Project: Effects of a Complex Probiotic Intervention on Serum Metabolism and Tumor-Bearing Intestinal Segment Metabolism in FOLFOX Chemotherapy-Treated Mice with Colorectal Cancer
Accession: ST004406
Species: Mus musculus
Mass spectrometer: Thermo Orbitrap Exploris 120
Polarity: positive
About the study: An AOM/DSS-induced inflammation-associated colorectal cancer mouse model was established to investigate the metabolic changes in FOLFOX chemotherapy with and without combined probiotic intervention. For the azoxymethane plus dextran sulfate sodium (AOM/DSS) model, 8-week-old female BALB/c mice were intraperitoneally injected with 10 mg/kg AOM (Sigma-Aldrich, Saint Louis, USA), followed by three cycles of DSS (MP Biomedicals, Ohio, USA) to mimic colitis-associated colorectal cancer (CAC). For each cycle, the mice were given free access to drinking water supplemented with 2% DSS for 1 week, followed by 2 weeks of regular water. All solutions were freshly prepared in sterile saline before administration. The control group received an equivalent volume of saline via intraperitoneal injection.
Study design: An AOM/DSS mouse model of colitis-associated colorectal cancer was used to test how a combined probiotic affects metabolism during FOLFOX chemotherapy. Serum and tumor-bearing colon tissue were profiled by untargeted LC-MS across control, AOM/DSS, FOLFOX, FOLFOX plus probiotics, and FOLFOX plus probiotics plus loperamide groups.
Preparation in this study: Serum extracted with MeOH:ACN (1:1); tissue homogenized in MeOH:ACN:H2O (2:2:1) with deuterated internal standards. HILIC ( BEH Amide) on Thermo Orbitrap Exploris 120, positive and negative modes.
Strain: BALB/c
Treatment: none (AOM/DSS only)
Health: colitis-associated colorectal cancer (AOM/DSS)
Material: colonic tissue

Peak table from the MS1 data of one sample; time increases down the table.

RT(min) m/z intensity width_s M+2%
2.26 207.113 1.9e5 3 -
2.26 258.054 1.7e5 8 -
2.26 332.182 1.5e5 4 -
2.27 221.095 6.7e5 3 -
2.27 415.303 2.2e5 4 -
2.27 100.112 1.7e5 38 -
2.27 164.082 1.4e5 30 -
2.28 130.097 1.5e6 2 -
2.28 140.118 7.1e5 25 -
2.28 103.061 3.4e5 25 -
2.28 141.139 1.8e5 31 -
2.29 154.061 2.2e5 4 -
2.29 396.177 1.8e5 3 -
2.30 251.106 1.5e6 4 -
2.30 258.108 6.7e5 4 -
2.30 70.065 6.2e5 4 -
2.30 112.062 5.6e5 27 -
2.30 336.203 5.3e5 3 -
2.30 328.223 3.9e5 6 -
2.30 74.071 3.4e5 4 -
2.30 204.087 3.2e5 8 -
2.30 126.066 2.3e5 7 -
2.30 118.123 1.9e5 3 -
2.30 222.097 1.5e5 6 -
2.32 160.076 1.6e6 3 -
2.32 244.079 1.5e6 7 -
2.32 177.102 4.8e5 5 -
2.32 260.053 4.2e5 7 -
2.32 139.098 1.9e5 8 -
2.32 339.374 1.4e5 5 -
2.33 332.243 9.1e5 3 -
2.33 182.027 5.7e5 3 -
2.33 75.055 1.6e5 24 -
2.33 574.314 1.5e5 3 -
2.34 253.118 1.8e6 3 -
2.34 570.283 1.1e6 3 -
2.34 304.087 1.7e5 5 -
2.34 592.266 1.7e5 3 -
2.34 323.040 1.6e5 12 -
2.34 200.082 1.6e5 5 -
2.34 572.298 1.5e5 3 -
2.35 229.155 1.6e6 7 -
2.35 184.073 1.2e6 8 -
2.35 217.166 9.5e5 3 -
2.35 268.152 5.8e5 3 -
2.35 546.283 4.9e5 3 -
2.35 904.591 3.1e5 4 -
2.35 187.096 3.1e5 4 -
2.35 85.028 2.6e5 4 -
2.35 548.299 2.5e5 3 -
2.35 284.126 2.4e5 3 -
2.35 185.092 2.0e5 5 -
2.35 85.030 1.7e5 3 -
2.35 373.281 1.6e5 4 -
2.35 211.039 1.6e5 3 -
2.35 245.083 1.4e5 7 -
2.36 524.298 5.9e5 3 -
2.36 401.287 5.7e5 3 -
2.36 308.197 5.0e5 3 -
2.36 621.303 3.7e5 2 -
2.36 155.118 3.0e5 32 -
2.36 263.175 3.0e5 8 -
2.36 248.103 2.4e5 5 -
2.36 387.297 2.3e5 3 -
2.36 346.180 1.5e5 3 -
2.37 146.117 1.1e6 3 -
2.37 318.228 7.1e5 3 -
2.37 238.093 4.5e5 4 -
2.37 326.146 4.3e5 3 -
2.37 330.228 3.1e5 3 -
2.37 151.087 3.1e5 15 -
2.37 224.113 2.9e5 3 -
2.37 158.154 2.4e5 26 -
2.37 260.076 2.3e5 3 -
2.37 179.118 2.2e5 38 -
2.37 276.049 1.8e5 3 -
2.37 479.277 1.4e5 3 -
2.37 514.314 1.2e5 3 -
2.38 161.071 8.0e5 8 -
2.38 495.297 7.3e5 4 -
2.38 165.066 6.7e5 31 -
2.38 259.069 5.5e5 13 -
2.38 175.086 4.6e5 5 -
2.38 192.113 3.3e5 4 -
2.38 187.047 3.3e5 22 -
2.38 172.063 3.2e5 4 -
2.38 160.097 3.1e5 3 -
2.38 227.139 2.8e5 5 -
2.38 114.091 2.5e5 11 -
2.38 144.138 2.1e5 36 -
2.38 204.123 2.0e5 3 -
2.38 123.092 1.7e5 8 -
2.38 141.113 1.6e5 17 -
2.38 165.102 1.5e5 33 -
2.38 141.102 1.5e5 35 -
2.38 144.113 1.5e5 11 -
2.38 98.071 1.4e5 26 -
2.38 224.892 1.3e5 26 -
2.38 206.102 1.2e5 3 -
2.40 158.129 1.5e6 30 -
2.40 97.076 6.0e5 38 -
2.40 224.089 5.0e5 8 -
2.40 266.139 2.9e5 3 -
2.40 261.144 2.3e5 3 -
2.40 191.095 2.2e5 4 -
2.40 288.192 1.5e5 3 -
2.40 344.265 1.4e5 3 -
2.40 100.076 1.4e5 33 -
2.40 203.021 1.4e5 28 -
2.40 117.066 1.3e5 29 -
2.40 94.930 1.3e5 27 -
2.40 247.112 1.2e5 3 -
2.41 256.140 6.3e5 10 -
2.41 112.087 5.3e5 9 -
2.41 170.129 3.2e5 14 -
2.42 302.219 5.8e5 6 -
2.42 548.297 5.1e5 3 -
2.42 251.106 4.4e5 4 -
2.42 564.270 2.3e5 3 -
2.42 290.171 1.4e5 3 -
2.44 104.992 4.0e5 20 -
2.44 432.395 1.7e5 3 -
2.44 78.956 1.6e5 24 -
2.44 247.004 1.6e5 13 -
2.44 160.901 1.2e5 16 -
2.44 262.980 1.2e5 13 -
2.45 120.102 9.6e5 32 -
2.45 205.104 5.2e5 3 -
2.45 223.094 3.8e5 10 -
2.45 137.059 2.5e5 19 -
2.45 130.050 2.1e5 4 -
2.45 225.085 2.0e5 3 -
2.45 118.122 1.8e5 4 -
2.45 133.072 1.8e5 2 -
2.45 144.982 1.3e5 24 -
2.45 201.124 1.2e5 9 -
2.46 583.324 1.7e6 3 -
2.46 302.196 1.1e6 3 -
2.46 601.335 1.1e6 3 -
2.46 170.081 9.6e5 3 -
2.46 623.318 7.6e5 3 -
2.46 152.071 7.2e5 17 -
2.46 90.091 6.8e5 6 -
2.46 359.265 3.2e5 3 -
2.46 199.108 2.6e5 10 -
2.46 156.113 1.8e5 12 -
2.46 130.123 1.2e5 15 -
2.48 244.154 9.9e5 4 -
2.48 89.107 8.2e5 26 -
2.48 102.091 7.3e5 10 -
2.48 410.410 4.9e5 3 -
2.48 270.059 4.1e5 3 -
2.48 373.281 3.3e5 3 -
2.48 111.016 2.9e5 11 -
2.48 74.060 2.2e5 31 -
2.48 256.097 1.7e5 3 -
2.48 185.128 1.6e5 11 -
2.48 125.025 1.6e5 18 -
2.48 206.064 1.3e5 9 -
2.48 157.134 1.2e5 24 -
2.48 251.139 1.2e5 5 -
2.49 188.176 1.6e6 32 -
2.49 146.165 1.4e6 13 -
2.49 72.081 1.3e6 26 -
2.49 84.081 7.4e5 10 -
2.49 85.076 6.3e5 9 -
2.49 248.077 5.9e5 4 -
2.49 210.050 4.8e5 4 -
2.49 116.070 4.1e5 38 -
2.49 103.054 4.0e5 3 -
2.49 134.032 3.7e5 14 -
2.49 150.006 3.2e5 4 -
2.49 156.149 3.2e5 16 -
2.49 103.123 3.2e5 9 -
2.49 226.024 3.0e5 3 -
2.49 286.036 2.7e5 3 -
2.49 149.060 2.6e5 3 -
2.49 264.054 2.6e5 3 -
2.49 228.027 2.6e5 8 -
2.49 220.108 2.6e5 34 -
2.49 175.054 2.1e5 12 -
2.49 369.112 2.1e5 3 -
2.49 115.086 1.8e5 12 -
2.49 167.082 1.8e5 32 -
2.49 289.103 1.8e5 5 -
2.49 159.113 1.7e5 19 -
2.49 289.010 1.7e5 3 -
2.49 273.033 1.7e5 3 -
2.49 256.130 1.7e5 7 -
2.49 131.049 1.7e5 3 -
2.49 206.045 1.5e5 5 -
2.49 154.134 1.4e5 14 -
2.50 585.340 1.2e6 3 -
2.50 274.212 1.2e6 5 -
2.50 158.118 8.5e5 3 -
2.50 555.293 6.4e5 2 -
2.50 320.175 4.9e5 3 -
2.50 192.102 3.9e5 3 -
2.50 225.207 2.5e5 36 -
2.50 407.032 2.3e5 3 -
2.51 215.139 4.0e5 5 -
2.51 408.395 4.0e5 3 -
2.51 314.207 3.3e5 5 -
2.51 266.088 2.9e5 23 -
2.52 173.081 2.3e6 3 -
2.52 559.324 1.7e6 2 -
2.52 270.110 1.4e6 3 -
2.52 85.030 1.2e6 3 -
2.52 316.127 8.7e5 3 -
2.52 71.049 6.7e5 3 -
2.52 581.306 4.8e5 4 -
2.52 345.187 4.5e5 3 -
2.52 71.050 3.9e5 3 -
2.52 762.599 3.8e5 4 -
2.52 288.070 3.8e5 6 -
2.52 384.395 3.5e5 4 -
2.52 195.063 3.3e5 3 -
2.52 782.569 2.9e5 5 -
2.52 359.229 2.4e5 6 -
2.52 904.590 2.3e5 16 -
2.52 252.102 2.2e5 4 -
2.52 768.553 2.1e5 3 -
2.52 335.128 2.0e5 3 -
2.52 788.544 1.9e5 4 -
2.52 244.000 1.8e5 5 -
2.52 233.087 1.7e5 5 -
2.52 236.124 1.7e5 5 -
2.52 211.071 1.5e5 6 -
2.52 725.559 1.5e5 5 -
2.52 836.541 1.4e5 3 -
2.52 198.124 1.3e5 33 -
2.53 237.160 2.3e6 3 -
2.53 198.974 1.7e6 3 -
2.53 223.108 1.7e6 3 -
2.53 85.028 1.4e6 2 -
2.53 214.948 1.0e6 3 -
2.53 188.070 7.8e5 3 -
2.53 255.119 7.8e5 5 -
2.53 332.101 7.6e5 3 -
2.53 304.044 6.6e5 6 -
2.53 264.126 6.5e5 3 -
2.53 342.169 5.4e5 3 -
2.53 365.079 5.3e5 3 -
2.53 275.010 5.3e5 3 -
2.53 813.685 4.8e5 4 -
2.53 349.101 4.7e5 3 -
2.53 731.607 4.6e5 5 -
2.53 230.923 4.5e5 3 -
2.53 176.066 4.2e5 5 -
2.53 205.097 4.1e5 3 -
2.53 812.543 4.0e5 3 -
2.53 173.128 3.6e5 4 -
2.53 760.585 3.5e5 5 -
2.53 790.559 2.9e5 5 -
2.53 758.569 2.9e5 3 -
2.53 444.318 2.6e5 3 -
2.53 337.141 2.6e5 3 -
2.53 374.959 2.5e5 3 -
2.53 293.078 2.5e5 5 -
2.53 720.590 2.4e5 4 -
2.53 538.519 2.3e5 5 -
2.53 302.064 2.3e5 6 -
2.53 230.070 2.3e5 4 -
2.53 225.030 2.1e5 5 -
2.53 271.097 2.1e5 4 -
2.53 258.137 2.1e5 3 -
2.53 759.638 2.1e5 3 -
2.53 786.600 2.0e5 5 -
2.53 286.089 2.0e5 5 -
2.53 811.667 1.9e5 6 -
2.53 241.093 1.9e5 6 -
2.53 162.055 1.8e5 7 -
2.53 272.099 1.8e5 5 -
2.53 341.193 1.8e5 5 -
2.53 227.102 1.7e5 13 -
2.53 192.040 1.6e5 4 -
2.53 810.599 1.6e5 3 -
2.53 744.554 1.5e5 3 -
2.53 147.076 1.4e5 7 -
2.53 584.473 1.3e5 17 -
2.53 200.128 1.2e5 10 -
2.53 288.253 1.2e5 12 -
2.53 150.058 1.2e5 7 -
2.54 205.061 1.8e6 9 -
2.54 290.196 1.0e6 3 -
2.54 207.080 8.3e5 2 -
2.54 221.095 7.2e5 3 -
2.54 132.109 4.4e5 5 -
2.54 430.266 4.2e5 2 -
2.54 214.093 4.1e5 5 -
2.54 231.091 2.5e5 9 -
2.54 298.097 2.4e5 14 -
2.54 182.081 2.2e5 3 -
2.54 259.104 2.1e5 5 -
2.54 227.042 1.8e5 6 -
2.54 156.077 1.6e5 34 -
2.54 248.043 1.5e5 4 -
2.54 162.112 1.5e5 15 -
2.54 258.054 1.5e5 9 -
2.54 420.090 1.5e5 5 -
2.54 375.098 1.5e5 5 -
2.54 281.099 1.3e5 7 -
2.54 171.113 1.2e5 26 -
2.55 142.134 1.8e6 3 -
2.55 125.107 6.6e5 3 -
2.55 74.071 6.0e5 13 -
2.55 202.107 4.2e5 2 -
2.55 225.123 4.0e5 7 -
2.55 373.256 3.1e5 3 -
2.55 191.081 3.0e5 7 -
2.55 203.150 2.6e5 5 -
2.55 183.076 2.3e5 3 -
2.55 192.123 2.0e5 38 -
2.55 159.028 2.0e5 7 -
2.57 117.048 1.3e6 3 -
2.57 175.001 2.9e5 8 -
2.57 157.975 1.5e5 3 -
2.57 299.118 1.3e5 5 -
2.57 78.956 1.3e5 14 -
2.58 244.177 2.1e6 3 -
2.58 302.111 1.6e6 3 -
2.58 144.102 1.4e6 3 -
2.58 119.084 1.1e6 3 -
2.58 318.086 9.5e5 3 -
2.58 288.203 6.8e5 3 -
2.58 349.233 5.3e5 4 -
2.58 130.086 3.7e5 3 -
2.58 340.067 3.4e5 3 -
2.59 273.121 2.3e6 3 -
2.59 104.100 2.2e6 5 -
2.59 216.054 9.7e5 3 -
2.59 200.077 9.0e5 3 -
2.59 165.098 4.9e5 3 -
2.60 230.242 1.9e6 3 -
2.60 365.207 5.1e5 3 -
2.60 247.202 2.7e5 3 -
2.60 222.183 2.4e5 3 -
2.61 423.287 1.6e5 7 -
2.62 243.183 8.4e5 3 -
2.62 245.180 2.4e5 5 -
2.62 540.447 2.0e5 12 -
2.62 116.107 1.4e5 10 -
2.62 104.598 1.4e5 3 -
2.63 394.114 5.1e5 3 -
2.63 347.997 1.8e5 4 -
2.64 148.114 1.0e6 12 -
2.64 205.044 1.0e6 4 -
2.64 221.018 7.5e5 4 -
2.64 147.118 2.8e5 11 -
2.64 397.271 2.6e5 5 -
2.64 378.137 2.4e5 2 -
2.64 411.050 2.4e5 3 -
2.64 184.060 2.3e5 3 -
2.64 277.101 2.2e5 5 -
2.64 227.026 1.8e5 3 -
2.64 307.122 1.8e5 3 -
2.64 243.000 1.7e5 3 -
2.64 325.031 1.7e5 2 -
2.64 280.075 1.6e5 9 -
2.64 258.054 1.5e5 10 -
2.66 236.074 5.1e5 5 -
2.66 223.084 4.2e5 8 -
2.66 350.996 2.6e5 3 -
2.66 665.307 2.3e5 2 -
2.66 178.086 1.7e5 3 -
2.66 232.103 1.4e5 3 -
2.67 328.152 5.9e5 3 -
2.67 366.971 3.6e5 3 -
2.67 237.090 3.5e5 3 -
2.67 334.053 1.5e5 9 -
2.67 316.187 1.4e5 5 -
2.68 294.145 5.0e5 3 -
2.68 399.272 2.7e5 5 -
2.68 318.077 1.3e5 8 -
2.69 260.197 1.2e6 5 -
2.69 179.005 6.0e5 3 -
2.70 247.111 1.1e6 3 -
2.70 265.077 6.0e5 4 -
2.70 158.067 2.6e5 6 -
2.70 199.101 2.4e5 8 -
2.70 182.075 1.7e5 7 -
2.70 102.092 1.6e5 6 -
2.70 168.052 1.4e5 18 -
2.70 663.290 1.4e5 3 -
2.71 112.050 1.4e6 6 -
2.71 76.076 5.5e5 4 -
2.71 117.048 5.4e5 10 -
2.71 239.103 4.4e5 3 -
2.71 281.054 3.7e5 4 -
2.71 287.059 1.9e5 3 -
2.71 279.134 1.8e5 3 -
2.71 141.983 1.2e5 8 -
2.72 133.032 1.5e6 5 -
2.72 232.049 1.0e6 4 16
2.72 184.003 9.6e5 45 -
2.72 254.031 8.9e5 4 17
2.72 104.053 7.6e5 5 -
2.72 175.002 4.4e5 8 -
2.72 248.026 3.3e5 3 -
2.72 230.139 3.1e5 3 -
